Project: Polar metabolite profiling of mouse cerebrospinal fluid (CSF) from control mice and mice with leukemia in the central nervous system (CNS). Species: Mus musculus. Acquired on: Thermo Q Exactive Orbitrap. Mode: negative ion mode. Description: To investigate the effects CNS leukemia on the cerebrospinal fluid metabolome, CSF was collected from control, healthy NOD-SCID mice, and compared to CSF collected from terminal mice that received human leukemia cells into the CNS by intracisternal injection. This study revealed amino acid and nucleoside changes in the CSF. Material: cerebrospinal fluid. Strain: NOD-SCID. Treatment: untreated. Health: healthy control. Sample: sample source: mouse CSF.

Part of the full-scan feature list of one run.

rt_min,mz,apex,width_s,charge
2.96,166.985,5.0e5,67,-
2.96,223.980,4.7e5,49,-
2.96,212.057,4.6e5,48,-
2.98,115.040,4.7e6,10,-
2.98,188.986,3.0e6,10,-
2.98,120.009,1.1e6,83,-
2.98,179.989,1.1e6,65,-
2.98,116.035,1.0e6,18,-
2.98,121.983,7.4e5,73,-
2.98,101.061,6.3e5,27,-
2.98,213.040,6.2e5,40,-
2.98,222.971,4.9e5,24,-
2.98,135.002,4.8e5,43,-
2.98,72.009,4.4e5,11,-
2.98,195.030,4.4e5,37,-
2.98,183.030,4.4e5,32,-
2.98,192.999,4.3e5,10,-
3.01,223.036,1.9e6,18,-
3.01,209.009,1.9e6,13,-
3.01,241.036,1.9e6,16,1
3.01,148.062,8.4e5,61,-
3.01,211.025,7.6e5,21,-
3.01,483.036,6.2e5,24,-
3.01,225.052,5.7e5,16,-
3.01,239.020,5.6e5,31,-
3.01,219.078,5.1e5,48,-
3.01,349.480,4.9e5,11,-
3.01,222.994,4.6e5,5,-
3.01,744.952,4.4e5,18,-
3.04,99.009,4.3e6,13,-
3.04,143.035,1.0e6,19,-
3.04,136.040,8.1e5,86,-
3.04,371.475,4.7e5,5,-
3.06,195.004,3.0e6,86,-
3.06,141.019,2.7e6,30,1
3.06,362.993,1.9e6,5,-
3.06,742.956,1.7e6,22,1
3.06,151.005,1.7e6,80,-
3.06,348.978,1.6e6,18,-
3.06,275.013,1.4e6,6,1
